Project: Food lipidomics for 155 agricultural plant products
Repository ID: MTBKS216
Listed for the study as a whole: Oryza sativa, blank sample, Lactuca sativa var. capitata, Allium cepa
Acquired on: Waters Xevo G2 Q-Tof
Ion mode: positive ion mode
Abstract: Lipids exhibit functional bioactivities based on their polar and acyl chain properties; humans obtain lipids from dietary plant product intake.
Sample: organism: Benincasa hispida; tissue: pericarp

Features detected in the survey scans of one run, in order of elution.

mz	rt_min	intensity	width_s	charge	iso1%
139.123	10.83	5.1e2	3	-	-
207.163	10.83	3.5e2	4	-	-
137.107	10.83	3.4e2	2	-	-
114.092	10.84	6.0e2	6	-	-
156.137	10.84	4.4e2	3	-	-
1020.881	10.84	3.9e2	3	-	-
871.563	10.84	3.4e2	3	-	-
155.115	10.85	6.5e2	4	-	-
688.484	10.85	4.7e2	3	-	-
301.214	10.85	4.3e2	8	-	-
151.123	10.86	6.6e2	7	-	-
712.488	10.86	3.5e2	1	-	-
279.155	10.87	4.7e2	2	-	-
199.169	10.87	4.6e2	1	-	-
156.114	10.87	4.1e2	2	-	-
155.119	10.87	7.4e2	9	-	-
129.102	10.87	5.2e2	7	-	-
156.142	10.88	3.6e2	3	-	-
248.163	10.88	3.8e2	3	-	-
171.133	10.89	3.8e2	2	-	-
714.505	10.89	5.8e2	2	-	-
111.093	10.89	4.4e2	3	-	-
392.291	10.90	5.9e2	9	-	-
427.378	10.90	5.9e2	3	-	-
690.524	10.91	3.3e2	4	-	-
872.569	10.91	3.8e2	2	-	-
893.539	10.91	3.6e2	2	-	-
782.566	10.91	3.5e2	2	-	-
183.150	10.92	9.1e2	2	-	-
694.736	10.92	6.6e2	2	-	-
871.583	10.92	5.8e2	3	-	-
207.158	10.92	4.6e2	3	-	-
301.216	10.93	6.0e2	3	-	-
688.489	10.93	5.0e2	4	-	-
950.874	10.93	5.9e2	1	-	-
142.123	10.94	6.5e2	3	-	-
199.178	10.94	3.8e2	1	-	-
128.108	10.94	1.0e3	7	1	16
139.125	10.94	7.0e2	8	-	-
155.122	10.94	5.5e2	4	-	-
114.088	10.94	3.8e2	2	-	-
167.034	10.95	4.1e2	7	-	-
251.188	10.95	3.8e2	3	-	-
714.503	10.96	5.3e2	3	-	-
149.928	10.97	7.9e2	2	-	-
279.160	10.97	5.2e2	3	-	-
171.142	10.97	4.0e2	2	-	-
338.344	10.97	3.6e2	1	-	-
872.560	10.98	3.8e2	3	-	-
427.381	10.99	6.7e2	5	-	-
301.215	10.99	6.7e2	4	-	-
713.509	10.99	4.7e2	1	-	-
129.101	10.99	6.1e2	2	-	-
207.163	10.99	4.9e2	5	-	-
137.106	10.99	4.3e2	2	-	-
688.496	10.99	5.6e2	4	-	-
188.959	11.00	1.1e3	7	-	-
721.759	11.01	6.5e2	2	-	-
171.150	11.01	6.2e2	4	-	-
139.121	11.02	7.6e2	3	-	-
155.117	11.02	6.6e2	3	-	-
720.769	11.02	4.5e2	3	-	-
183.149	11.03	1.0e3	6	-	-
279.160	11.03	4.6e2	3	-	-
199.174	11.03	3.4e2	4	-	-
688.493	11.03	5.8e2	4	-	-
114.092	11.03	5.6e2	4	-	-
197.159	11.03	4.3e2	1	-	-
125.109	11.04	6.5e2	6	-	-
690.510	11.04	6.3e2	6	1	38
714.503	11.04	5.8e2	5	-	-
207.156	11.05	5.2e2	7	-	-
690.499	11.05	5.2e2	3	1	45
149.931	11.06	1.2e3	15	-	-
720.765	11.06	7.5e2	5	-	-
155.114	11.06	4.6e2	2	-	-
419.311	11.06	3.3e2	4	-	-
392.292	11.06	4.7e2	2	-	-
450.364	11.06	3.3e2	2	-	-
183.146	11.06	8.8e2	4	-	-
688.466	11.06	5.7e2	1	-	-
155.118	11.06	4.2e2	2	-	-
151.122	11.07	7.1e2	3	-	-
149.025	11.07	1.2e3	1	-	-
688.490	11.07	6.0e2	4	-	-
199.168	11.07	3.3e2	2	-	-
392.286	11.08	7.1e2	4	-	-
871.580	11.08	6.2e2	1	-	-
251.183	11.08	5.2e2	3	-	-
279.156	11.09	7.5e2	3	-	-
712.490	11.09	5.9e2	2	-	-
689.481	11.09	4.4e2	2	-	-
171.152	11.11	6.1e2	3	-	-
111.094	11.11	4.7e2	3	-	-
167.033	11.11	3.8e2	3	-	-
149.023	11.11	7.8e2	3	-	-
183.156	11.11	5.9e2	4	-	-
301.215	11.12	5.4e2	4	-	-
199.172	11.12	4.6e2	1	-	-
893.551	11.12	4.0e2	4	1	37
872.563	11.12	8.0e2	2	1	30
758.586	11.12	3.5e2	2	-	-
690.513	11.13	5.5e2	1	-	-
780.548	11.14	1.3e3	2	1	65
872.570	11.14	9.6e2	2	1	25
871.584	11.14	8.4e2	2	-	-
756.555	11.14	8.0e2	1	-	-
792.563	11.14	5.0e2	1	-	-
125.107	11.14	5.7e2	4	-	-
128.104	11.15	1.0e3	3	-	-
156.138	11.15	4.7e2	7	-	-
129.105	11.16	7.8e2	2	-	-
871.569	11.16	8.1e2	5	-	-
125.107	11.16	4.8e2	2	-	-
301.221	11.16	4.2e2	2	-	-
149.928	11.17	9.7e2	2	-	-
714.514	11.17	6.5e2	2	-	-
690.502	11.17	6.1e2	3	-	-
111.093	11.17	4.5e2	3	-	-
155.119	11.17	5.8e2	5	-	-
1241.100	11.17	5.5e2	2	1	69
167.035	11.17	4.6e2	9	-	-
279.162	11.18	4.6e2	4	-	-
170.157	11.18	6.1e2	1	-	-
450.354	11.19	8.7e2	2	-	-
142.125	11.19	5.2e2	3	-	-
137.108	11.19	3.4e2	9	-	-
129.107	11.20	7.1e2	2	-	-
301.215	11.20	3.5e2	3	-	-
691.509	11.20	3.4e2	3	-	-
392.279	11.21	5.7e2	2	-	-
688.503	11.21	4.4e2	4	-	-
688.490	11.21	6.8e2	3	-	-
158.150	11.22	3.4e2	2	-	-
237.184	11.23	3.3e2	2	-	-
183.148	11.23	1.0e3	2	-	-
871.564	11.23	5.4e2	4	-	-
156.135	11.23	3.5e2	2	-	-
171.149	11.24	6.7e2	6	-	-
392.288	11.24	6.6e2	4	-	-
209.083	11.24	4.5e2	3	-	-
198.157	11.25	5.8e2	1	-	-
450.362	11.25	4.8e2	3	-	-
128.107	11.25	1.3e3	22	-	-
114.091	11.25	5.3e2	5	-	-
850.785	11.25	3.8e2	2	-	-
111.091	11.26	4.7e2	9	-	-
139.120	11.26	4.2e2	1	-	-
714.489	11.26	3.6e2	3	-	-
940.899	11.26	4.4e2	4	-	-
199.172	11.26	4.3e2	3	-	-
712.479	11.26	3.9e2	2	-	-
237.173	11.27	4.3e2	3	-	-
139.124	11.27	4.7e2	3	-	-
940.926	11.28	5.1e2	2	-	-
279.161	11.28	4.0e2	7	-	-
149.932	11.28	1.2e3	13	-	-
183.151	11.28	7.9e2	4	-	-
151.124	11.28	7.9e2	5	-	-
871.579	11.28	7.1e2	3	-	-
690.515	11.28	5.2e2	3	-	-
1242.106	11.28	3.7e2	2	-	-
195.127	11.28	3.5e2	4	-	-
712.492	11.29	3.8e2	4	-	-
309.232	11.30	5.6e2	1	-	-
155.121	11.30	4.2e2	2	-	-
689.495	11.30	3.8e2	3	-	-
695.451	11.30	3.3e2	3	-	-
450.360	11.30	3.9e2	2	-	-
156.135	11.30	3.6e2	2	-	-
170.155	11.30	4.0e2	2	-	-
871.558	11.31	9.8e2	2	-	-
139.129	11.31	5.8e2	2	-	-
171.133	11.31	4.9e2	2	-	-
170.127	11.32	1.2e3	2	-	-
142.124	11.32	4.6e2	5	-	-
219.172	11.32	3.4e2	3	-	-
207.160	11.32	3.3e2	1	-	-
690.476	11.33	8.9e2	2	-	-
167.102	11.33	4.3e2	1	-	-
167.036	11.33	4.0e2	2	-	-
1006.873	11.33	5.1e2	1	-	-
688.468	11.33	4.1e2	2	-	-
1244.110	11.33	3.5e2	2	-	-
188.959	11.34	1.3e3	9	-	-
714.495	11.34	5.5e2	3	-	-
871.575	11.34	4.9e2	1	-	-
301.222	11.34	3.5e2	2	-	-
1006.911	11.35	1.2e3	2	-	-
139.124	11.35	5.6e2	3	-	-
171.150	11.35	5.2e2	5	-	-
1034.925	11.35	4.7e2	5	-	-
695.464	11.35	3.4e2	3	-	-
155.116	11.35	8.8e2	3	-	-
199.171	11.35	5.6e2	2	-	-
129.103	11.35	5.4e2	6	-	-
717.433	11.35	4.4e2	2	-	-
156.142	11.35	4.1e2	2	-	-
1048.915	11.36	3.3e2	2	-	-
1006.897	11.37	9.7e2	5	-	-
241.202	11.37	4.3e2	2	-	-
1047.923	11.37	3.7e2	3	-	-
188.957	11.37	1.2e3	4	-	-
111.093	11.37	6.0e2	4	-	-
392.291	11.37	5.6e2	2	-	-
712.510	11.37	3.6e2	2	-	-
125.109	11.38	5.5e2	2	-	-
872.585	11.38	3.3e2	2	-	-
158.156	11.38	3.3e2	3	-	-
688.480	11.38	4.7e2	4	-	-
1032.917	11.39	4.3e2	3	-	-
1193.119	11.39	3.3e2	2	-	-
279.153	11.39	5.9e2	4	-	-
155.119	11.39	5.4e2	1	-	-
137.108	11.39	3.5e2	9	-	-
1033.913	11.40	5.3e2	3	-	-
712.493	11.40	4.6e2	3	-	-
691.506	11.40	3.8e2	2	-	-
207.155	11.40	4.6e2	3	-	-
190.959	11.41	8.7e2	8	-	-
155.116	11.41	5.5e2	2	-	-
1007.903	11.41	4.5e2	3	-	-
449.352	11.41	3.5e2	1	-	-
712.486	11.42	7.3e2	5	-	-
199.170	11.42	3.6e2	6	-	-
156.138	11.42	4.7e2	1	-	-
338.346	11.42	4.3e2	2	-	-
1007.914	11.43	3.6e2	2	-	-
872.586	11.43	3.3e2	2	-	-
392.286	11.43	5.1e2	1	-	-
690.506	11.44	8.6e2	6	1	24
810.744	11.44	5.3e2	2	-	-
142.127	11.44	4.6e2	2	-	-
427.387	11.44	6.0e2	1	-	-
149.025	11.44	1.1e3	19	-	-
450.355	11.44	5.8e2	1	-	-
157.099	11.44	3.9e2	2	-	-
871.596	11.44	3.4e2	2	-	-
871.560	11.46	7.4e2	1	-	-
301.217	11.46	8.1e2	4	-	-
114.092	11.46	6.4e2	4	-	-
251.186	11.46	3.7e2	3	-	-
714.513	11.48	5.3e2	3	-	-
167.041	11.48	4.1e2	2	-	-
1284.008	11.48	3.4e2	3	1	97
111.095	11.49	3.8e2	2	-	-
197.160	11.49	3.4e2	3	-	-
1196.135	11.49	1.3e3	3	1	42
1286.020	11.49	6.6e2	3	-	-
1287.000	11.49	5.0e2	3	-	-
156.123	11.49	3.9e2	2	-	-
139.125	11.50	6.7e2	5	-	-
427.377	11.50	6.5e2	9	-	-
207.159	11.50	5.3e2	7	-	-
279.158	11.50	5.7e2	4	-	-
688.491	11.50	4.4e2	5	-	-
146.120	11.51	3.4e2	2	-	-
167.032	11.51	4.8e2	5	-	-
712.507	11.51	3.4e2	3	-	-
450.359	11.52	5.1e2	7	-	-
125.108	11.52	6.9e2	2	-	-
199.173	11.53	6.1e2	2	-	-
392.284	11.53	6.1e2	5	-	-
1196.120	11.53	9.9e2	3	-	-
188.958	11.53	9.3e2	4	-	-
129.103	11.53	5.3e2	1	-	-
114.095	11.53	5.3e2	1	-	-
1196.160	11.53	5.3e2	3	-	-
714.504	11.53	4.8e2	3	-	-
156.139	11.53	4.6e2	2	-	-
167.035	11.53	3.3e2	3	-	-
690.501	11.54	1.0e3	8	-	-
279.166	11.54	5.2e2	2	-	-
338.345	11.54	5.2e2	1	-	-
695.476	11.54	3.9e2	2	-	-
241.203	11.54	3.4e2	2	-	-
149.017	11.55	9.6e2	2	-	-
151.127	11.55	6.4e2	2	-	-
111.091	11.55	5.7e2	2	-	-
190.960	11.55	1.2e3	4	-	-
714.516	11.55	6.2e2	4	-	-
392.290	11.55	5.6e2	3	-	-
207.162	11.55	4.5e2	2	-	-
427.369	11.56	5.3e2	3	-	-
1195.147	11.56	7.5e2	3	-	-
251.170	11.57	5.7e2	1	-	-
155.122	11.57	4.9e2	3	-	-
219.176	11.58	6.3e2	2	-	-
129.102	11.58	7.1e2	2	-	-
872.579	11.58	3.8e2	3	-	-
871.562	11.58	3.5e2	2	-	-
158.153	11.59	5.2e2	3	-	-
155.112	11.59	4.0e2	2	-	-
129.105	11.60	8.0e2	4	-	-
139.121	11.60	5.7e2	3	-	-
198.165	11.60	3.8e2	2	-	-
187.141	11.60	4.2e2	2	-	-
893.543	11.61	3.3e2	4	-	-
183.151	11.61	8.9e2	4	-	-
156.139	11.61	5.7e2	3	-	-
714.496	11.61	4.1e2	2	-	-
188.954	11.62	1.1e3	1	-	-
195.126	11.62	3.5e2	2	-	-
279.163	11.62	4.3e2	2	-	-
199.171	11.63	6.1e2	5	-	-
722.767	11.63	4.9e2	2	-	-
190.964	11.63	6.8e2	4	-	-
427.384	11.63	4.3e2	2	-	-
190.956	11.64	1.0e3	2	-	-
450.361	11.64	4.1e2	2	1	43
183.148	11.64	8.0e2	8	-	-
111.094	11.65	7.1e2	3	-	-
155.119	11.65	7.0e2	7	-	-
207.156	11.65	4.6e2	3	-	-
156.144	11.65	4.2e2	2	-	-
748.800	11.66	5.7e2	1	-	-
151.122	11.66	7.1e2	2	-	-
279.156	11.67	4.6e2	6	-	-
714.506	11.67	3.8e2	4	-	-
450.355	11.67	4.5e2	3	-	-
871.582	11.67	3.9e2	3	-	-
125.109	11.68	6.2e2	7	-	-
338.342	11.68	3.9e2	5	-	-
151.124	11.69	7.5e2	3	-	-
716.512	11.69	5.5e2	3	-	-
691.509	11.70	5.2e2	1	-	-
185.119	11.70	3.8e2	2	-	-
712.485	11.70	6.0e2	1	-	-
183.145	11.70	5.3e2	2	-	-
207.160	11.70	5.1e2	3	-	-
688.487	11.71	3.8e2	3	1	58
695.469	11.71	4.0e2	1	-	-
171.143	11.71	7.1e2	2	-	-
714.515	11.71	5.3e2	5	-	-
139.124	11.72	5.7e2	7	-	-
427.376	11.73	6.6e2	10	-	-
392.287	11.73	7.0e2	3	-	-
450.347	11.73	6.4e2	2	-	-
251.185	11.74	4.0e2	3	-	-
137.110	11.74	5.9e2	1	-	-
199.169	11.74	5.9e2	7	-	-
171.154	11.74	4.9e2	3	-	-
169.127	11.74	7.8e2	2	-	-
712.506	11.74	3.7e2	3	-	-
142.125	11.75	6.0e2	7	-	-
690.506	11.75	7.2e2	6	-	-
156.141	11.75	5.0e2	5	-	-
167.039	11.76	3.8e2	2	-	-
167.031	11.77	3.8e2	2	-	-
129.104	11.77	5.2e2	8	-	-
171.147	11.78	7.3e2	3	-	-
114.093	11.78	7.1e2	3	-	-
125.112	11.78	5.5e2	3	-	-
155.120	11.79	8.3e2	7	-	-
156.138	11.80	4.4e2	1	-	-
450.353	11.80	5.4e2	3	-	-
251.189	11.81	3.7e2	3	-	-
183.147	11.81	7.6e2	2	-	-
392.292	11.81	5.1e2	2	-	-
158.154	11.82	7.2e2	1	-	-
125.108	11.82	6.0e2	12	-	-
279.154	11.82	3.3e2	2	-	-
171.148	11.83	7.5e2	2	-	-
427.383	11.83	6.4e2	3	-	-
712.491	11.83	4.7e2	2	-	-
688.483	11.84	5.0e2	2	-	-
714.498	11.84	4.2e2	5	-	-
716.523	11.84	3.4e2	2	-	-
301.216	11.85	7.3e2	5	-	-
207.157	11.85	5.8e2	4	-	-
199.169	11.85	4.3e2	2	-	-
128.108	11.86	1.2e3	10	-	-
427.380	11.86	5.8e2	3	-	-
712.498	11.86	5.3e2	2	-	-
129.105	11.87	7.2e2	2	-	-
171.150	11.87	6.0e2	3	-	-
449.341	11.88	6.0e2	1	-	-
125.105	11.88	7.2e2	3	-	-
693.431	11.88	3.3e2	2	-	-
190.958	11.89	1.1e3	8	-	-
137.107	11.89	5.5e2	1	-	-
872.578	11.89	5.4e2	3	-	-
199.171	11.89	4.8e2	3	-	-
719.463	11.90	3.7e2	3	-	-
199.166	11.90	3.4e2	2	-	-
156.137	11.90	5.0e2	1	-	-
170.137	11.91	7.4e2	2	-	-
519.297	11.91	5.3e2	1	-	-
695.462	11.91	4.6e2	4	-	-
129.068	11.91	3.5e2	3	-	-
209.084	11.92	4.1e2	2	-	-
690.504	11.92	7.0e2	11	-	-
171.146	11.92	6.7e2	2	-	-
149.937	11.93	5.4e2	3	-	-
111.093	11.93	5.8e2	4	-	-
156.119	11.93	5.7e2	3	-	-
301.213	11.93	5.4e2	3	-	-
170.151	11.93	3.3e2	4	-	-
712.495	11.94	4.0e2	4	-	-
184.145	11.96	7.2e2	2	-	-
